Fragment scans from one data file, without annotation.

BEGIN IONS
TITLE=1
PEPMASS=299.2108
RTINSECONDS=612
299.2119 100
END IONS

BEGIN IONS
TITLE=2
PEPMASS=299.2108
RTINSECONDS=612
124.1128 100
281.1567 84
152.1485 82
115.0732 78
182.0919 75
154.1544 70
170.0993 60
281.2032 53
131.1026 51
172.0788 49
146.0645 47
285.1688 45
139.1376 43
240.1299 39
106.0628 38
206.1495 38
103.0734 35
267.1447 33
END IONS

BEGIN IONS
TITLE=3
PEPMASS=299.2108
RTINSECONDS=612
160.0739 100
123.1162 51
224.1440 46
144.0757 43
119.0848 38
108.0852 33
226.1313 26
210.1170 23
232.1156 23
188.1103 23
212.0970 20
198.0860 19
110.0885 19
185.1061 19
292.1671 18
283.1385 18
199.1112 17
134.9639 16
END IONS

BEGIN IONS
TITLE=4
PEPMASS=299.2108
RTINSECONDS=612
299.2085 100
146.0582 60
130.0627 43
170.0938 29
208.1118 28
137.1159 27
226.1087 25
279.1929 23
178.0793 22
213.1428 20
238.1033 20
109.0992 18
124.1103 17
138.1236 17
251.1474 17
283.2101 17
211.0934 16
169.0849 15
END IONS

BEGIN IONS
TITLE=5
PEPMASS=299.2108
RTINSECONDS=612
299.2139 100
256.1648 71
158.0997 32
254.1516 29
224.0069 29
154.1219 28
209.1255 28
224.1349 27
249.1296 26
110.0555 24
115.0551 19
146.0519 18
252.1655 16
160.0708 16
125.1173 16
275.1019 16
180.1469 15
110.0980 14
END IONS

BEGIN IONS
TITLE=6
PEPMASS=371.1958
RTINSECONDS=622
371.1965 100
367.2018 7
368.2038 3
END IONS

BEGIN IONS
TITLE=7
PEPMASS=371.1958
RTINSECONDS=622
160.0751 100
353.1779 55
371.1940 46
310.1439 44
145.0775 43
162.0807 37
107.0866 35
250.1325 31
296.1269 31
311.1723 31
264.0921 31
190.0714 26
144.0813 25
268.1623 23
186.0895 23
132.0455 21
111.0757 20
283.1498 20
END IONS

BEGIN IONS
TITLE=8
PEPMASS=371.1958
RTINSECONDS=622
106.0629 100
353.1814 94
296.1772 67
111.0940 53
160.0764 52
195.1115 52
295.1099 45
266.0775 43
161.0805 40
239.1127 37
354.1752 37
292.1047 26
280.0894 26
117.0686 25
324.1529 25
250.0952 24
279.1422 24
297.1349 23
END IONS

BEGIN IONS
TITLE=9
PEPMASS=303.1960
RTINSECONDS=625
303.1954 100
301.1915 3
END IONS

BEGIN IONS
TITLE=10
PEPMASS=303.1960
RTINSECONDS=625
110.0951 100
136.1117 76
231.1056 68
129.0563 60
272.1599 59
280.1863 56
248.1410 52
211.0955 50
194.0984 45
219.0927 37
202.1164 36
267.1499 35
274.1221 32
181.0869 31
145.0737 31
253.9275 30
143.0670 29
158.1027 29
END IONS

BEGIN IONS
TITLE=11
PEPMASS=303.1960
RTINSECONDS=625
108.0830 100
160.0732 95
125.0506 93
225.1378 91
111.0776 88
183.0979 83
277.1393 76
281.1563 69
285.1036 68
106.0450 60
258.1702 58
264.1100 53
221.1236 51
260.0925 50
107.0893 45
286.1176 44
260.1430 41
254.1529 38
END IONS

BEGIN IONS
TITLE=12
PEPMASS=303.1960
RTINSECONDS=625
212.1041 100
205.1029 89
115.0542 83
247.1354 76
211.0954 66
174.1308 64
223.0851 62
256.1385 53
182.0862 49
264.1274 49
251.1604 46
300.1216 42
132.0708 41
173.0709 39
220.0975 29
173.1166 26
256.2852 24
262.1180 23
END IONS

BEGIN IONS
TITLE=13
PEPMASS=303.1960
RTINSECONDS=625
119.0809 100
224.1075 81
213.0766 75
180.0805 63
210.0931 63
221.0973 61
240.1403 59
181.0938 54
123.1064 53
194.0910 48
186.0948 40
198.0763 40
253.1375 39
205.0836 39
248.1409 39
193.0995 32
265.1196 32
189.8382 29
END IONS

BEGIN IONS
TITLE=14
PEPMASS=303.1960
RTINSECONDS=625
232.1257 100
143.0759 98
266.1319 78
214.1126 77
116.0615 74
210.0840 71
222.0889 66
237.1051 59
270.1754 54
205.0828 45
272.1122 41
157.0810 38
138.1159 31
238.1267 29
131.0502 28
135.1158 28
214.1471 25
239.1407 24
END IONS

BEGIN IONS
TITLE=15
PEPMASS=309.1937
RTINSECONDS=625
309.1943 100
END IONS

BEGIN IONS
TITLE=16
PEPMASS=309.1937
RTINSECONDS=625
309.1975 100
253.1686 18
254.1759 16
185.1350 12
110.0939 10
222.0986 10
223.1292 10
236.1388 10
144.0859 9
170.0971 9
173.0801 9
145.0799 9
254.1139 8
249.1125 8
225.1247 8
172.0748 7
130.0618 7
108.0855 7
END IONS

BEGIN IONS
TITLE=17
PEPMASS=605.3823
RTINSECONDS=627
605.3842 100
END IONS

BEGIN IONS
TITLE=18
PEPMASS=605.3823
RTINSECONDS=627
237.1394 100
124.1085 70
173.0804 48
282.1324 47
503.2609 44
238.1302 41
125.1132 34
380.1458 28
310.1875 26
225.1179 25
477.1692 25
199.0921 24
534.3139 21
194.8477 19
138.1201 19
520.2808 18
603.3736 18
477.2617 17
END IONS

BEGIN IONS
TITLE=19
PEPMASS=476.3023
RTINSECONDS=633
476.3020 100
END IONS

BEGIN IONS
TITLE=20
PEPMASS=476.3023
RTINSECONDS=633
339.2054 100
102.1269 71
225.1389 38
162.0902 25
307.1820 24
235.1267 22
340.2159 15
424.2524 13
208.0751 12
172.0718 11
232.1068 9
138.0910 8
211.1233 8
313.2015 7
321.1857 7
234.1339 6
344.8570 5
279.1728 5
END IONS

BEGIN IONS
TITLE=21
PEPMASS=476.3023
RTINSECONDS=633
339.2033 100
102.1292 81
340.2017 38
225.1368 33
183.0659 24
197.1067 24
234.1275 8
182.0532 7
339.7778 7
225.7560 6
172.0676 6
226.1398 6
305.1631 6
196.1037 6
452.7701 4
END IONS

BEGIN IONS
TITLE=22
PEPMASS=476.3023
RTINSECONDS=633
339.2050 100
197.1052 19
225.1377 17
130.0662 15
340.2004 10
102.1263 9
254.0965 9
169.0807 9
266.1082 9
182.0943 7
161.0751 7
266.1662 6
167.0765 6
269.7572 4
341.0405 4
229.0687 4
END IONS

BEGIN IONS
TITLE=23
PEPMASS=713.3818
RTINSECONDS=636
713.3824 100
END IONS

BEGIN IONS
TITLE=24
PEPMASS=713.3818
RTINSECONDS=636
339.2040 100
340.2044 35
220.1156 9
196.0756 7
341.2132 6
197.1032 5
226.1229 4
END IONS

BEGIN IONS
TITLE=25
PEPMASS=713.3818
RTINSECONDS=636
339.2038 100
340.2090 28
225.1350 8
341.2142 8
282.1444 5
END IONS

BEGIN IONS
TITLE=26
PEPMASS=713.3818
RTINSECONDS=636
339.2045 100
340.2092 54
234.1178 7
197.1037 7
225.1311 6
END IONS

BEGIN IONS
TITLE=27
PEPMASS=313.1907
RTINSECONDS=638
313.1909 100
309.1914 10
311.1864 8
310.1913 7
END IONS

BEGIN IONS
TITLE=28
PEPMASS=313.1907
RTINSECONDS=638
144.0804 100
160.0733 81
130.0648 43
158.0949 37
108.0790 32
128.0566 27
236.1548 27
132.0767 26
248.1348 24
286.1787 22
122.0893 22
250.1411 21
210.1267 20
184.0777 20
313.1918 18
177.0854 16
267.1477 15
182.0908 15
END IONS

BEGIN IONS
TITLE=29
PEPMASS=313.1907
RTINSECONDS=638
144.0784 100
313.1941 21
170.0944 20
160.0772 19
156.1317 16
224.1093 16
250.1484 16
167.0695 15
252.1280 14
295.1745 14
205.0851 13
223.0918 12
135.0989 12
256.1518 12
146.0918 11
145.0744 11
124.0500 11
248.1345 10
END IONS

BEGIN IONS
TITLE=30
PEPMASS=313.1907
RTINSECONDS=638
144.0829 100
158.0956 41
313.1882 39
226.1193 39
237.1065 31
132.0425 30
221.1178 23
264.1423 20
265.1258 20
236.1427 19
266.1559 18
222.1266 17
160.0566 16
117.0669 16
238.1613 14
187.0812 12
119.0820 11
238.1217 10
END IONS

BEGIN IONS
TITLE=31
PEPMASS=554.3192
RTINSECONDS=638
554.3200 100
END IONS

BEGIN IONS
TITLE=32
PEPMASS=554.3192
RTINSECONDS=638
339.2046 100
340.2057 30
180.0764 19
120.0764 18
222.0876 17
206.0981 17
102.1250 17
247.8882 15
225.1365 14
209.1014 14
103.1244 14
341.2111 13
196.1064 13
223.1169 13
108.0815 9
261.8875 8
325.8662 8
325.8952 7
END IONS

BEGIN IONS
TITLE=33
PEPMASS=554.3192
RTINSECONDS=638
339.2021 100
102.1282 52
196.1069 33
340.2079 26
338.1293 15
311.1650 11
158.9917 7
295.7792 6
399.2857 5
225.1358 4
END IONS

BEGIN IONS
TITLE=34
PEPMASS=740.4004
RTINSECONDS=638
740.4008 100
END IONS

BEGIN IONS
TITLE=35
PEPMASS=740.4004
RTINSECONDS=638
339.2104 100
225.1348 28
340.2094 23
197.1165 10
279.1418 10
202.0773 9
147.0634 9
679.6326 5
605.9310 5
168.0777 4
721.0353 4
END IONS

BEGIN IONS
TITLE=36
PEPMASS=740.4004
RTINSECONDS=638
339.2009 100
340.2105 23
341.2085 12
167.0728 7
340.9039 5
353.1777 5
559.2949 5
196.1177 4
END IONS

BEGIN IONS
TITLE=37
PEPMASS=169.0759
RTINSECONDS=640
102.1282 100
169.0759 28
140.0964 23
103.1311 8
END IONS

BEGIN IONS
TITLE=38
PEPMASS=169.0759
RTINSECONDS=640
169.0755 100
115.0534 28
144.0804 26
140.0944 16
143.0712 10
109.1040 10
142.0529 7
117.0575 6
105.0557 4
132.0811 4
131.0638 4
116.0451 3
115.1087 3
156.0737 1
140.1521 1
167.0767 1
END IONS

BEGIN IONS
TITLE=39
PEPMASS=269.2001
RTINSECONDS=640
269.2007 100
END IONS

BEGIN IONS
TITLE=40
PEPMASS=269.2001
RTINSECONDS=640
103.0743 100
117.0924 70
110.0985 30
224.1336 26
130.0622 23
152.0603 23
239.0655 23
135.1171 14
205.0870 14
131.1068 13
121.0990 12
167.0788 10
155.0756 10
181.1525 10
111.0995 10
233.1038 10
123.1166 9
115.0775 8
END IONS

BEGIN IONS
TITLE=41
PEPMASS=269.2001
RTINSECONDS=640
110.0970 100
269.1977 84
103.0736 25
144.0844 21
168.0787 17
192.0727 16
117.0920 12
109.1023 12
184.0981 12
212.1522 9
226.1542 8
241.1560 8
224.1205 7
207.0885 7
237.2181 5
131.0536 5
END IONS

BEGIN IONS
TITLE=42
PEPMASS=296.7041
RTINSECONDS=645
296.7043 100
END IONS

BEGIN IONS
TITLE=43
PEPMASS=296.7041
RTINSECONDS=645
144.0807 100
241.1483 34
158.0943 30
145.0823 27
110.0898 24
171.1013 20
168.1424 19
156.0763 19
109.0889 18
236.1394 18
209.1108 17
130.0624 17
199.1021 16
210.0948 15
271.1712 15
237.1212 14
147.1012 14
282.1765 14
END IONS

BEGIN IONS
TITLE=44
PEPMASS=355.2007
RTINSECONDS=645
355.2010 100
354.1966 2
END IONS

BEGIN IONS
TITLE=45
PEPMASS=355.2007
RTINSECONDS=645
110.0934 100
323.1674 49
120.0822 36
169.0869 32
355.1994 29
280.1597 28
212.1075 25
156.0784 24
252.1241 20
142.0568 20
220.1044 20
324.1784 19
217.0863 18
222.1222 18
233.1046 18
234.1289 15
140.1007 15
209.0778 13
END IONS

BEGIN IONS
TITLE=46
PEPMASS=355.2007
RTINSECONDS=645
155.1265 100
323.1728 85
279.2014 75
110.0958 72
355.2029 64
226.1152 61
156.0820 56
144.0755 53
169.0860 45
238.1256 45
214.0829 39
292.1461 38
120.0798 36
208.0775 35
280.1911 34
208.1020 33
170.0933 33
209.0701 33
END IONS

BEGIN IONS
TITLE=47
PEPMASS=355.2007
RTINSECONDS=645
323.1735 100
140.1060 60
154.1235 32
194.0894 28
110.0990 24
124.1064 23
170.0986 20
324.1762 19
122.0921 18
122.0497 17
144.0737 15
123.0400 14
214.0806 14
355.2047 13
252.1390 13
295.1619 10
107.0842 9
234.0951 9
END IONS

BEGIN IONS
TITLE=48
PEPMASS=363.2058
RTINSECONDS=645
363.2058 100
361.2091 19
END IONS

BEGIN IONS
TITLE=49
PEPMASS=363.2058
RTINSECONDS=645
305.1664 100
306.1658 36
279.1398 15
122.0951 15
194.0951 13
322.1411 13
277.1346 12
110.0893 11
277.2652 11
196.0696 9
223.1145 8
263.1597 8
307.1652 7
163.1385 7
323.1758 4
286.1606 4
END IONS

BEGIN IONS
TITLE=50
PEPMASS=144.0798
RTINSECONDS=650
144.0798 100
143.0728 25
END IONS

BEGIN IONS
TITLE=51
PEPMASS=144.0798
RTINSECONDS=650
144.0811 100
115.0537 63
105.0528 49
128.0494 28
117.0596 20
100.9473 13
127.0518 13
104.0537 8
116.0479 7
101.9504 5
117.9001 4
129.0663 4
END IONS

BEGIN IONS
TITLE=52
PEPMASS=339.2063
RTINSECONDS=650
339.2063 100
END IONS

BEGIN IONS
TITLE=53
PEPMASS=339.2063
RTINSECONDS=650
339.2054 100
197.1057 17
225.1362 16
196.1109 6
182.0916 3
226.1392 3
208.1081 3
307.1763 2
180.0766 2
234.1251 2
168.0762 2
223.1207 2
108.0802 2
279.1706 2
130.0666 2
156.0791 1
144.0772 1
172.0698 1
END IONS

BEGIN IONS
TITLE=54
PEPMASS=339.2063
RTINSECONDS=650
339.2065 100
225.1384 23
197.1083 16
226.1416 5
198.1071 4
251.1545 3
196.1112 3
307.1794 3
124.1123 2
183.1016 2
279.1562 2
237.1450 2
223.1240 2
234.1229 2
110.0946 2
182.0969 2
130.0635 2
208.1087 2
END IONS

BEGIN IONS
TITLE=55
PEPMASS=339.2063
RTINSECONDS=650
339.2069 100
225.1381 27
197.1058 14
110.0979 4
226.1411 4
307.1765 4
208.1132 3
198.1117 3
234.1284 3
196.1139 3
194.1001 3
156.0861 2
224.1337 2
308.1714 2
222.1224 2
195.0971 2
223.1225 2
206.0977 2
END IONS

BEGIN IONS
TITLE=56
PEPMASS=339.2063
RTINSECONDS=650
339.2060 100
225.1385 22
197.1101 13
196.1111 7
208.1101 5
226.1423 4
198.1095 3
236.1295 3
182.0960 3
224.1278 2
202.0888 2
228.0992 2
279.1725 2
111.0930 2
160.0798 2
195.1045 2
170.0588 2
194.0934 1
END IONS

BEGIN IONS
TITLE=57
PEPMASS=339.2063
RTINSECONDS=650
339.2055 100
160.0745 20
197.1068 19
225.1350 11
307.1789 6
196.1101 5
194.0996 5
172.0758 4
198.1104 4
234.0874 4
222.0860 3
222.1266 3
223.1195 3
129.0662 3
236.1392 3
226.1423 3
202.0835 3
181.0779 3
END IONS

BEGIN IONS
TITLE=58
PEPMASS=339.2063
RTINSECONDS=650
339.2068 100
160.0736 26
225.1353 18
197.1053 13
236.1327 6
196.1106 6
198.1190 5
228.0962 5
251.1156 5
234.1210 5
237.1321 5
308.1673 4
309.1784 4
270.1333 3
119.0792 3
108.0806 3
182.0891 3
307.1517 3
END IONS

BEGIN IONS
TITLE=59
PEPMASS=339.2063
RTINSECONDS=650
309.1588 100
339.2042 89
144.0722 38
126.0806 36
310.1699 35
225.1344 31
226.1390 28
196.1231 23
195.1107 21
207.0950 20
222.1286 20
211.1279 19
252.1246 17
184.1019 16
184.0629 16
197.1066 16
312.1666 15
182.0905 14
END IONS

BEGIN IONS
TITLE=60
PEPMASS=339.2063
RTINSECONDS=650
339.2066 100
160.0748 42
197.1036 34
225.1404 22
168.0797 18
221.1133 15
170.0997 11
202.0765 11
133.0833 9
208.1087 9
156.0792 9
224.1313 8
305.1637 6
316.0823 6
180.0812 6
227.1398 6
148.1118 6
324.1983 5
END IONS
